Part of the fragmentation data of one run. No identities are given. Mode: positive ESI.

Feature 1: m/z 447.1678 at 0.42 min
#ProductMz	Relative intensity
85.0311	0.01
127.0397	0.01
129.0551	0.03
133.0867	0.01
145.0501	0.02
147.0655	0.04
163.0605	0.02
164.0933	0.01
289.0936	0.01
307.1007	0.01
309.1183	0.02
445.1493	0.02
445.1779	0.02
447.1644	1.00

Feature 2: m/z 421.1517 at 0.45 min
#ProductMz	Relative intensity
89.0603	0.01
95.0855	0.01
115.0383	0.01
127.0385	0.01
133.0502	0.02
133.0867	0.01
207.1020	0.02
225.1150	0.01
225.1528	0.01
250.9721	0.05
251.9720	0.01
252.9735	0.01
419.1316	0.02
419.1918	0.02
421.1469	1.00

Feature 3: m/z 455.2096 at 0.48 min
#ProductMz	Relative intensity
89.0602	0.01
113.0946	0.04
115.0394	0.01
127.0400	0.01
127.1119	0.01
129.1275	0.01
133.0489	0.04
145.0499	0.03
145.1203	0.01
153.1268	0.04
163.0581	0.01
171.1382	0.01
177.1134	0.01
183.0656	0.02
371.1438	0.03
453.2049	0.34
453.2635	0.02
455.2034	1.00

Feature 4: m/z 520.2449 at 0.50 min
#ProductMz	Relative intensity
83.0500	0.04
85.0650	0.07
111.0440	0.09
129.0538	0.07
133.0858	0.03
171.0642	0.09
177.1125	0.03
213.1120	0.09
229.1061	0.11
231.0875	0.04
231.1227	1.00
232.1255	0.13
233.1296	0.02
503.3051	0.04

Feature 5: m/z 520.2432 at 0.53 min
#ProductMz	Relative intensity
83.0496	0.04
85.0658	0.05
89.0606	0.02
111.0439	0.09
129.0551	0.08
133.0849	0.04
171.0647	0.09
201.1622	0.03
213.1128	0.12
219.1746	0.02
229.1060	0.09
231.0847	0.05
231.1230	1.00
232.1268	0.12
503.3059	0.05

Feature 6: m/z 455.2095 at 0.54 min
#ProductMz	Relative intensity
113.0965	0.02
115.0399	0.01
127.0364	0.01
133.0525	0.02
133.0801	0.01
135.1178	0.01
145.0499	0.03
150.0801	0.01
153.1267	0.02
159.0468	0.04
171.1365	0.02
177.1104	0.01
183.0639	0.01
249.0595	0.01
337.0552	0.01
453.1273	0.02
453.1862	0.12
455.2039	1.00

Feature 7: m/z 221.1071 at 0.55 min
#ProductMz	Relative intensity
91.0524	0.04
121.0969	0.04
123.0822	0.07
135.0803	0.06
135.1132	0.09
137.1030	0.04
139.1167	0.04
141.0601	0.04
147.0779	0.05
147.1194	0.07
151.0746	0.04
153.0528	0.04
153.0897	0.04
160.1244	0.04
179.1003	0.04
203.1295	0.06
203.1780	0.18
221.1056	1.00

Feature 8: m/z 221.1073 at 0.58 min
#ProductMz	Relative intensity
121.1034	0.04
135.0531	0.03
137.0960	0.03
138.0986	0.03
146.1025	0.02
164.1514	0.02
167.1011	0.03
168.1073	0.02
177.1645	0.02
179.1013	0.03
185.1235	0.03
186.0741	0.02
202.1677	0.02
203.1872	0.10
204.0517	0.02
204.1867	0.05
205.0610	0.03
221.1053	1.00

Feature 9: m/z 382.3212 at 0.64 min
#ProductMz	Relative intensity
72.0810	0.03
156.1384	0.19
157.1420	0.02
183.1496	1.00
184.1519	0.13

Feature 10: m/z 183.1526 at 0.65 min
#ProductMz	Relative intensity
72.0823	0.36
85.0655	0.04
156.1392	1.00
157.1420	0.09
183.1497	0.43

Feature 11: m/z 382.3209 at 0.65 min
#ProductMz	Relative intensity
72.0817	0.02
156.1384	0.19
183.1496	1.00
184.1516	0.13

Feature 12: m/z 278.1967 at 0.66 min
#ProductMz	Relative intensity
84.0816	0.01
91.0551	0.05
105.0702	0.06
117.0702	0.07
129.0700	0.01
155.0857	0.03
178.0773	0.01
179.0853	0.01
191.0862	0.05
192.0902	0.01
205.1010	0.02
218.1093	0.02
233.1339	0.35
234.1362	0.05
278.1942	1.00

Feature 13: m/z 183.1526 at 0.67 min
#ProductMz	Relative intensity
72.0824	0.38
85.0654	0.04
156.1391	1.00
157.1419	0.09
183.1499	0.48

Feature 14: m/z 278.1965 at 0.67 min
#ProductMz	Relative intensity
84.0812	0.01
91.0551	0.05
105.0702	0.07
117.0703	0.07
129.0697	0.01
155.0854	0.03
178.0777	0.01
179.0853	0.02
191.0862	0.05
192.0902	0.01
205.1011	0.02
218.1090	0.02
233.1338	0.36
234.1367	0.05
278.1940	1.00

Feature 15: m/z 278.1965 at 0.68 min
#ProductMz	Relative intensity
84.0818	0.01
91.0552	0.07
105.0704	0.08
117.0702	0.09
129.0701	0.01
155.0859	0.04
178.0781	0.01
179.0852	0.02
191.0855	0.06
192.0900	0.01
205.1012	0.02
218.1093	0.02
233.1337	0.40
234.1359	0.06
278.1938	1.00

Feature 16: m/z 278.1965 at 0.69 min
#ProductMz	Relative intensity
84.0811	0.01
91.0550	0.07
105.0704	0.09
117.0704	0.09
118.0742	0.01
129.0700	0.01
155.0858	0.04
178.0776	0.01
179.0853	0.02
191.0857	0.07
192.0902	0.01
193.1009	0.01
205.1010	0.02
218.1090	0.02
233.1340	0.42
234.1365	0.06
278.1937	1.00

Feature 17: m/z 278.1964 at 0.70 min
#ProductMz	Relative intensity
84.0814	0.02
91.0552	0.07
105.0705	0.08
117.0702	0.08
129.0707	0.01
155.0860	0.04
178.0771	0.01
179.0857	0.02
191.0861	0.06
192.0900	0.01
205.1019	0.02
218.1092	0.02
233.1337	0.40
234.1362	0.06
278.1938	1.00

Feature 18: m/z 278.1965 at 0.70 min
#ProductMz	Relative intensity
84.0812	0.02
91.0552	0.07
105.0704	0.08
117.0704	0.09
129.0704	0.01
155.0857	0.04
178.0777	0.01
179.0851	0.02
191.0861	0.06
192.0901	0.01
193.1011	0.01
204.0932	0.01
205.1006	0.02
218.1092	0.02
233.1340	0.40
234.1365	0.06
278.1938	1.00

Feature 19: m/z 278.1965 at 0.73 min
#ProductMz	Relative intensity
84.0816	0.02
91.0552	0.07
105.0705	0.08
117.0705	0.09
129.0705	0.01
155.0864	0.04
178.0784	0.01
179.0857	0.02
191.0860	0.07
192.0896	0.01
193.1013	0.01
205.1008	0.02
218.1092	0.02
233.1342	0.41
234.1362	0.06
278.1937	1.00

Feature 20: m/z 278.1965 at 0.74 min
#ProductMz	Relative intensity
84.0816	0.01
91.0550	0.07
105.0703	0.08
117.0704	0.09
129.0700	0.01
155.0861	0.04
178.0784	0.01
179.0859	0.02
191.0861	0.07
192.0907	0.01
205.1013	0.02
218.1094	0.02
233.1340	0.40
234.1363	0.06
278.1940	1.00

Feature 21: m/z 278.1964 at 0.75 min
#ProductMz	Relative intensity
84.0820	0.01
91.0552	0.06
105.0705	0.08
117.0703	0.08
129.0699	0.01
155.0862	0.04
178.0771	0.01
179.0858	0.02
191.0863	0.06
192.0907	0.01
205.1015	0.02
218.1085	0.02
233.1341	0.39
234.1364	0.06
278.1941	1.00

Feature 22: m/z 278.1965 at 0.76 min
#ProductMz	Relative intensity
84.0819	0.01
91.0551	0.06
105.0704	0.08
117.0703	0.08
118.0735	0.01
129.0701	0.01
155.0858	0.04
178.0778	0.01
179.0857	0.02
191.0860	0.06
192.0902	0.01
205.1015	0.02
218.1100	0.02
233.1341	0.39
234.1368	0.06
278.1941	1.00

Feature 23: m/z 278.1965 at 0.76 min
#ProductMz	Relative intensity
84.0814	0.01
91.0553	0.07
105.0704	0.08
117.0706	0.08
129.0700	0.01
155.0859	0.04
178.0781	0.01
179.0858	0.02
191.0862	0.06
192.0910	0.01
205.1015	0.02
218.1094	0.02
233.1341	0.39
234.1364	0.06
278.1941	1.00

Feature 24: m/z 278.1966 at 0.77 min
#ProductMz	Relative intensity
84.0812	0.01
91.0551	0.07
105.0705	0.08
117.0704	0.08
118.0728	0.01
129.0709	0.01
155.0862	0.04
178.0782	0.01
179.0861	0.02
191.0860	0.06
192.0897	0.01
193.1012	0.01
205.1013	0.03
218.1093	0.02
233.1339	0.38
234.1366	0.06
278.1939	1.00

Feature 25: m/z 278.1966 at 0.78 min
#ProductMz	Relative intensity
84.0814	0.01
91.0551	0.06
105.0705	0.08
117.0703	0.08
129.0698	0.01
155.0857	0.03
178.0781	0.01
179.0864	0.02
191.0860	0.06
192.0905	0.01
205.1017	0.02
218.1098	0.02
233.1338	0.38
234.1365	0.06
278.1939	1.00

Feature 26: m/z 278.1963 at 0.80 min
#ProductMz	Relative intensity
84.0815	0.01
91.0551	0.06
105.0703	0.07
117.0704	0.09
118.0739	0.01
129.0697	0.01
155.0864	0.04
178.0784	0.01
179.0860	0.02
191.0859	0.06
192.0908	0.01
204.0929	0.01
205.1010	0.02
218.1095	0.02
233.1339	0.36
234.1370	0.05
278.1938	1.00

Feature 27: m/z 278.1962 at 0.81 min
#ProductMz	Relative intensity
84.0815	0.01
91.0551	0.06
105.0705	0.08
117.0704	0.09
118.0735	0.01
129.0700	0.01
155.0856	0.03
178.0776	0.01
179.0859	0.02
191.0860	0.06
192.0902	0.01
193.1016	0.01
205.1014	0.02
207.1174	0.01
218.1095	0.02
233.1338	0.32
234.1366	0.05
278.1939	1.00

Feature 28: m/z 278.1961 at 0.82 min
#ProductMz	Relative intensity
84.0812	0.01
91.0552	0.06
105.0705	0.08
106.0737	0.01
117.0704	0.08
129.0703	0.01
155.0859	0.03
178.0780	0.01
179.0854	0.02
191.0859	0.05
192.0896	0.01
193.1012	0.01
205.1017	0.02
207.1173	0.01
218.1091	0.02
233.1338	0.31
234.1371	0.05
278.1937	1.00

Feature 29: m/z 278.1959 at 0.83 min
#ProductMz	Relative intensity
84.0814	0.01
91.0551	0.06
105.0703	0.07
117.0704	0.07
118.0733	0.01
129.0698	0.01
155.0857	0.03
178.0775	0.01
179.0856	0.02
191.0862	0.05
192.0894	0.01
193.1013	0.01
205.1008	0.02
218.1092	0.02
233.1337	0.29
234.1362	0.05
278.1934	1.00

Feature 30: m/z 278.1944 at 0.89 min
#ProductMz	Relative intensity
84.0817	0.01
91.0548	0.06
105.0701	0.07
117.0703	0.09
118.0723	0.01
129.0692	0.01
155.0856	0.03
178.0772	0.01
179.0847	0.02
191.0864	0.05
192.0903	0.01
193.1017	0.01
204.0939	0.01
205.1017	0.02
218.1089	0.02
233.1330	0.27
234.1368	0.05
278.1916	1.00

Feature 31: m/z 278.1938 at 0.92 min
#ProductMz	Relative intensity
84.0811	0.01
91.0551	0.07
105.0700	0.08
117.0699	0.09
118.0737	0.01
129.0697	0.01
141.0712	0.01
155.0858	0.03
178.0786	0.01
179.0849	0.02
191.0857	0.06
192.0894	0.01
193.1015	0.01
205.1011	0.02
218.1090	0.02
233.1329	0.32
234.1364	0.05
278.1913	1.00

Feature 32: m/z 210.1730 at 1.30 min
#ProductMz	Relative intensity
84.0763	0.19
100.1015	0.92
109.1005	0.17
117.0880	0.18
138.1310	1.00
139.1307	0.25
148.9467	0.19
151.0746	0.16
165.1538	0.18
168.0738	0.17
168.9477	0.35
175.0936	0.21
175.1259	0.23
186.9522	0.18
187.9906	0.18
192.9480	0.16
194.0624	0.17
194.1759	0.19

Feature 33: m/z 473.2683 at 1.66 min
#ProductMz	Relative intensity
119.0836	0.54
120.0858	0.08
135.0877	0.07
165.0887	0.06
229.1759	0.08
280.1537	0.10
281.1398	0.09
323.1265	0.06
369.9114	0.06
413.2660	0.07
415.2082	0.14
437.3148	0.10
440.1965	0.06
441.2205	0.09
455.3646	0.06
458.2405	0.06
459.2207	0.11
473.2641	1.00

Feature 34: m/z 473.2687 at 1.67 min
#ProductMz	Relative intensity
107.0877	0.04
109.1012	0.05
119.0836	0.11
119.1044	0.05
120.0840	0.03
135.0840	0.04
135.1143	0.05
155.1404	0.03
189.1617	0.03
231.1600	0.05
239.1587	0.03
394.8214	0.03
413.2672	0.07
415.2098	0.08
441.2086	0.07
453.3381	0.06
471.3443	0.07
473.2647	1.00

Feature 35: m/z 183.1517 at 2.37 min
#ProductMz	Relative intensity
72.0819	0.29
72.9377	0.03
85.0650	0.09
90.9462	0.02
102.0226	0.04
106.9251	0.03
109.1068	0.03
113.9644	0.05
123.0846	0.06
125.9617	0.04
127.0192	0.04
141.0247	0.03
141.9585	0.12
156.1379	1.00
157.1399	0.13
159.9703	0.11
165.0875	0.03
167.1140	0.03

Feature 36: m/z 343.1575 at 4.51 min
#ProductMz	Relative intensity
80.9489	0.02
105.0332	0.21
133.0838	0.04
163.0762	1.00
164.0784	0.10
240.2314	0.10
241.2351	0.04
307.2628	0.03
327.1942	0.02

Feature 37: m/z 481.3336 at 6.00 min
#ProductMz	Relative intensity
80.0555	0.01
204.1784	0.01
219.1760	0.01
222.1170	0.01
296.9579	0.01
298.1542	0.20
299.1619	0.02
300.1737	0.01
374.9586	0.01
424.2789	0.02
426.3509	0.02
463.3181	0.38
464.3203	0.14
465.3300	0.03
465.3836	0.02
479.3092	0.07
479.3517	0.05
481.3283	1.00

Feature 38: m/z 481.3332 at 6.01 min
#ProductMz	Relative intensity
104.1093	0.02
113.0622	0.01
133.0965	0.03
151.1103	0.02
298.1545	0.23
299.1521	0.08
300.1277	0.02
314.1233	0.02
461.8675	0.01
463.3196	0.61
463.3736	0.03
464.3238	0.15
464.3906	0.01
465.3312	0.04
479.2719	0.03
479.3166	0.10
479.3903	0.02
481.3287	1.00

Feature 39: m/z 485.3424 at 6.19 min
#ProductMz	Relative intensity
119.0864	0.14
123.1177	0.13
185.1288	0.07
191.1822	0.10
219.1719	0.13
219.2095	0.07
311.2366	0.07
409.3829	0.53
410.3734	0.08
425.3818	0.07
426.3454	0.15
427.3615	0.14
441.3443	0.07
465.3213	0.17
466.3899	0.12
471.3440	0.09
483.3445	0.48
485.3379	1.00

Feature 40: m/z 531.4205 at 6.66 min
#ProductMz	Relative intensity
88.0765	0.35
109.1005	0.08
149.1302	0.07
203.1745	0.08
219.1713	0.29
280.1543	0.09
295.1683	0.15
423.3226	0.10
427.3557	0.20
441.3394	1.00
442.3429	0.17
451.3214	0.60
452.3212	0.20
453.2879	0.08
469.3208	0.44
470.3261	0.17
471.3289	0.09
497.3238	0.07

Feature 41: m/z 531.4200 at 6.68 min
#ProductMz	Relative intensity
88.0750	0.14
109.1052	0.06
175.1494	0.05
219.1760	0.32
220.1756	0.10
295.1641	0.09
355.1924	0.08
409.3513	0.06
423.3166	0.09
427.3600	0.09
427.3784	0.09
441.3344	0.46
442.3417	0.14
451.3202	0.40
452.3193	0.14
469.3262	0.23
470.3282	0.10
531.4190	1.00

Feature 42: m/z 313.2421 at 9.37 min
#ProductMz	Relative intensity
99.0444	0.27
113.1312	0.03
127.0391	1.00
128.0448	0.08
129.0434	0.03
137.1495	0.02
183.1019	0.28
201.1130	0.05
279.2285	0.03

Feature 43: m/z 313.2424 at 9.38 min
#ProductMz	Relative intensity
99.0452	0.36
99.0669	0.05
127.0397	1.00
128.0441	0.10
145.0522	0.04
149.0626	0.02
183.1026	0.28
184.1080	0.03
201.1129	0.05

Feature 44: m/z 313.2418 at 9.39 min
#ProductMz	Relative intensity
99.0445	0.35
126.9745	0.04
127.0389	1.00
128.0415	0.08
183.1005	0.28
184.1060	0.04
201.1120	0.07
297.2431	0.03

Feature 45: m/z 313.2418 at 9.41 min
#ProductMz	Relative intensity
99.0438	0.26
100.0458	0.02
127.0392	1.00
128.0420	0.11
145.0517	0.04
183.1012	0.29
201.1104	0.07

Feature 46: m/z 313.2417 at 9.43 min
#ProductMz	Relative intensity
99.0450	0.35
100.0462	0.04
127.0391	1.00
128.0426	0.05
145.0498	0.03
183.1012	0.27
184.1042	0.03
201.1124	0.05

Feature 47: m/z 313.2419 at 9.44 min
#ProductMz	Relative intensity
71.0862	0.04
99.0444	0.22
100.0482	0.03
127.0393	1.00
128.0411	0.07
145.0497	0.03
183.1022	0.22
184.1040	0.02
201.1134	0.06

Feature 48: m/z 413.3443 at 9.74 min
#ProductMz	Relative intensity
95.0859	0.05
133.1004	0.07
136.1122	0.05
149.1322	0.05
190.0878	0.06
208.0990	0.05
210.1121	0.34
228.1238	0.27
245.1927	0.08
266.1754	0.21
284.1848	0.10
351.2825	0.06
377.3237	0.05
395.3309	1.00
395.3903	0.05
396.3328	0.29
411.3604	0.10
413.3421	0.68

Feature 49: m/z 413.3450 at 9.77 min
#ProductMz	Relative intensity
133.1006	0.05
136.1123	0.04
182.1178	0.04
190.0858	0.03
203.1793	0.04
208.0939	0.06
210.1115	0.29
228.1240	0.23
266.1740	0.28
267.1773	0.05
282.1720	0.04
284.1858	0.06
377.3201	0.04
395.3314	1.00
396.3334	0.33
397.3406	0.06
411.3625	0.06
413.3409	0.72

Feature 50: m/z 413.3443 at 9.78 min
#ProductMz	Relative intensity
95.0857	0.03
109.0995	0.05
121.1014	0.03
133.1006	0.07
200.1302	0.05
210.1126	0.37
211.1149	0.05
228.1233	0.26
229.1259	0.03
266.1753	0.27
282.1703	0.03
284.1847	0.08
377.3208	0.06
395.3304	1.00
396.3321	0.34
397.3383	0.04
411.3567	0.03
413.3421	0.65

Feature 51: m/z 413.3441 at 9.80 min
#ProductMz	Relative intensity
109.1016	0.05
121.1009	0.03
133.1001	0.05
135.1167	0.03
147.1184	0.03
157.1009	0.03
190.0841	0.05
203.1789	0.03
210.1123	0.25
228.1242	0.22
266.1754	0.20
267.1774	0.04
284.1858	0.06
377.3228	0.04
395.3308	1.00
396.3332	0.34
397.3366	0.04
413.3406	0.60

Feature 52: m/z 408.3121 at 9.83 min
#ProductMz	Relative intensity
81.0184	0.14
94.0268	0.11
150.0891	0.12
164.1035	0.07
178.1209	0.11
206.1507	0.16
208.0954	0.08
221.1752	0.27
222.1783	0.09
236.1614	0.30
248.1613	0.07
250.1761	1.00
251.1789	0.17
266.1713	0.35
282.1818	0.08
351.2856	0.09
362.3086	0.08
406.2895	0.11

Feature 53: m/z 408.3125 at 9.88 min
#ProductMz	Relative intensity
81.0195	0.17
94.0267	0.09
150.0898	0.07
164.1054	0.08
178.1199	0.08
192.1354	0.11
206.1549	0.08
221.1739	0.31
222.1798	0.09
236.1618	0.29
237.1640	0.06
248.1617	0.05
250.1781	1.00
251.1816	0.12
266.1716	0.30
351.2883	0.19
362.3011	0.08
406.2916	0.14

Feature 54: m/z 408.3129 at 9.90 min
#ProductMz	Relative intensity
81.0193	0.15
94.0283	0.09
150.0884	0.08
164.1037	0.10
178.1202	0.12
192.1364	0.07
206.1528	0.13
220.1676	0.09
221.1754	0.35
222.1887	0.07
236.1610	0.39
248.1606	0.09
250.1785	1.00
251.1803	0.11
266.1715	0.27
351.2859	0.17
362.3030	0.11
406.2936	0.12

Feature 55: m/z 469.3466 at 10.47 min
#ProductMz	Relative intensity
95.0832	0.34
95.0957	0.29
97.0667	0.34
105.0648	0.32
139.0409	0.38
147.1214	0.78
151.1480	0.30
191.1087	0.46
191.1767	0.29
203.1836	0.37
210.1132	0.38
409.3846	0.37
411.3568	0.34
433.2838	0.57
451.3059	0.31
451.3125	0.39
453.3279	0.38
467.3378	1.00

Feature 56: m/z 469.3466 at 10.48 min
#ProductMz	Relative intensity
109.1002	0.44
135.1171	0.72
137.0610	0.29
145.0989	0.28
147.1166	0.44
151.0415	0.31
161.1308	0.45
175.1509	0.43
187.0855	0.27
191.1035	0.50
203.1800	1.00
393.2734	0.41
433.2968	0.36
449.3542	0.34
451.2945	0.47
467.2742	0.41
467.3592	0.58
469.3500	0.70

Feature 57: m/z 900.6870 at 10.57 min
#ProductMz	Relative intensity
261.2232	0.02
702.6042	0.15
703.6053	0.08
720.6153	1.00
721.6173	0.40
722.6190	0.08
882.6675	0.24
883.6700	0.11
884.6655	0.02

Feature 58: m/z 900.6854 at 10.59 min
#ProductMz	Relative intensity
109.1010	0.03
261.2293	0.02
702.5995	0.13
703.6032	0.08
704.6177	0.02
718.5969	0.04
720.6133	1.00
720.7022	0.05
721.6162	0.52
722.6201	0.09
882.6644	0.25
883.6666	0.14
884.6606	0.02

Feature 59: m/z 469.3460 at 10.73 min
#ProductMz	Relative intensity
108.1002	0.15
133.1027	0.19
135.1170	0.23
159.1117	0.21
171.1444	0.18
173.0975	0.19
189.1635	0.16
191.1078	0.23
191.1778	0.28
203.1813	0.55
204.1867	0.18
211.0637	0.88
409.3397	0.18
410.3484	0.17
427.3932	0.49
453.3229	0.26
467.3360	0.30
467.3809	1.00

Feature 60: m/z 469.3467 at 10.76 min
#ProductMz	Relative intensity
95.0889	0.17
121.1012	0.16
135.1205	0.15
145.1028	0.18
147.1154	0.19
149.1328	0.30
173.1009	0.18
201.1619	0.19
203.1794	0.55
211.0598	0.96
410.3780	0.18
427.3568	0.24
427.3901	0.55
433.2969	0.26
441.3722	0.16
467.3549	0.49
467.3880	0.74
469.3505	1.00

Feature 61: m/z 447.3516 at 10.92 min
#ProductMz	Relative intensity
105.0685	0.04
133.0653	0.32
134.0698	0.03
143.0862	0.03
160.0534	0.03
161.0590	0.09
161.0955	0.26
162.0984	0.04
171.0818	0.03
189.0914	1.00
190.0945	0.14
203.1783	0.08
204.1827	0.03
207.1026	0.03
447.3451	0.07

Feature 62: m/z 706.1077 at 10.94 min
#ProductMz	Relative intensity
109.1014	0.08
121.1022	0.06
149.1322	0.05
161.1334	0.06
163.1486	0.06
175.1497	0.06
177.1645	0.07
189.1643	0.05
191.1799	0.07
207.1728	0.06
217.1947	0.12
219.2101	0.05
407.3660	0.15
425.3777	0.41
426.3825	0.12
441.3727	1.00
442.3765	0.36
443.3800	0.06

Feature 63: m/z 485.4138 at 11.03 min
#ProductMz	Relative intensity
109.1015	0.61
119.0877	0.19
135.1167	0.21
175.1135	0.26
177.0574	0.29
179.1037	0.23
191.1072	0.20
203.1796	0.62
407.3631	0.60
409.3466	1.00
410.3452	0.20
424.3580	0.22
425.3785	0.21
427.3561	0.86
441.3615	0.25
441.3702	0.22
465.3361	0.33
483.3349	0.30

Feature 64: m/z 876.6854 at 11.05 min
#ProductMz	Relative intensity
435.2831	0.05
449.2704	0.05
449.3373	0.35
450.2708	0.02
450.3405	0.10
467.3469	0.03
660.6125	0.02
678.6085	0.13
679.6080	0.06
696.6144	1.00
697.6158	0.43
698.6242	0.11
858.6669	0.24
859.6653	0.12
860.6686	0.03

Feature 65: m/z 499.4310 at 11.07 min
#ProductMz	Relative intensity
88.0754	0.54
95.0844	0.12
109.1004	0.11
145.1010	0.20
149.1316	0.16
163.0753	0.13
189.0896	0.20
191.1753	0.11
219.1733	0.19
273.2605	0.11
423.3700	0.15
437.3350	0.14
441.3741	1.00
442.3741	0.15
481.3167	0.10
481.3735	0.16
497.3286	0.36
497.3621	0.57

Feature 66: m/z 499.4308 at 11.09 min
#ProductMz	Relative intensity
88.0763	1.00
107.0890	0.15
109.0982	0.15
131.0845	0.24
133.0666	0.17
175.1096	0.16
177.1672	0.20
189.0890	0.38
189.1654	0.16
190.0954	0.19
219.1753	0.30
441.3677	0.60
442.3775	0.25
479.3492	0.20
481.3131	0.24
497.2931	0.31
497.3340	0.37
497.3691	0.62

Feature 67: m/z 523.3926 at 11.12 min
#ProductMz	Relative intensity
80.9494	0.03
83.0229	0.14
463.3545	1.00
464.3573	0.36
465.3283	0.02
465.3624	0.04
481.3632	0.39
482.3703	0.12

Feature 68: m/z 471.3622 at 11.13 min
#ProductMz	Relative intensity
81.0688	0.20
105.0707	0.20
107.0825	0.23
121.0995	0.22
149.1325	0.30
175.1153	0.20
175.1522	0.22
189.0924	0.20
203.1781	0.49
275.2380	0.71
409.3514	0.25
427.3564	0.34
439.3568	0.57
441.3707	1.00
442.3749	0.31
453.3283	0.26
455.3569	0.46
469.3362	0.46

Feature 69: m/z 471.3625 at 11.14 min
#ProductMz	Relative intensity
95.0855	0.21
107.0851	0.35
121.0999	0.41
149.1329	0.20
165.1270	0.41
203.1796	0.34
213.0756	0.28
275.2362	0.56
439.3560	0.24
441.3751	1.00
442.3780	0.35
455.3111	0.21
455.3434	0.23
469.3390	0.25
469.3560	0.28
469.3705	0.28
469.3854	0.23
471.3606	0.28

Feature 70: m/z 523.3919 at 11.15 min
#ProductMz	Relative intensity
83.0238	0.09
463.3543	1.00
463.4135	0.04
464.3598	0.29
465.3630	0.06
481.3674	0.31
482.3665	0.10
483.3782	0.02
521.3763	0.03

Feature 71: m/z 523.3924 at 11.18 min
#ProductMz	Relative intensity
83.0222	0.17
463.3550	1.00
463.4110	0.06
463.4517	0.02
464.3572	0.45
465.3594	0.09
481.3668	0.32
482.3682	0.12
504.3738	0.03
505.3815	0.02
521.3555	0.04
521.3772	0.03

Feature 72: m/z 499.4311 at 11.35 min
#ProductMz	Relative intensity
88.0763	0.59
149.1349	0.09
173.0951	0.15
175.1093	0.10
189.0898	0.12
191.1062	0.47
203.1772	0.55
259.2445	0.11
260.2413	0.09
395.2907	0.26
396.3026	0.08
423.3617	0.24
441.3712	1.00
442.3753	0.13
481.3567	0.11
482.3596	0.13
497.3242	0.11
497.3757	0.14

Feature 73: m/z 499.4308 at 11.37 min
#ProductMz	Relative intensity
88.0761	1.00
97.0647	0.29
133.1029	0.09
149.1317	0.09
173.0945	0.15
175.1142	0.16
191.1074	0.45
203.1796	0.62
260.2418	0.21
395.2959	0.35
423.3594	0.15
439.3589	0.13
441.3730	0.62
442.3782	0.17
459.3981	0.11
480.3366	0.11
497.3184	0.20
497.3640	0.17

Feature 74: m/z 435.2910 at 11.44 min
#ProductMz	Relative intensity
91.0553	0.02
119.0851	0.07
129.0716	0.01
133.0621	0.01
133.0874	0.01
135.0806	0.01
147.0798	0.20
148.0838	0.02
165.0898	0.01
175.1138	0.01
215.1031	0.02
216.1061	0.01
231.0981	0.06
232.1052	0.01
243.1700	0.02
419.3682	0.04
433.2834	0.01
435.2865	1.00

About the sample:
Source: Euphorbia hyssopifolia
Mass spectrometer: Maxis II q-TOF
Preparation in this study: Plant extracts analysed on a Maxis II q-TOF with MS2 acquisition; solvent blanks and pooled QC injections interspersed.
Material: stem
Data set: Various plant parts
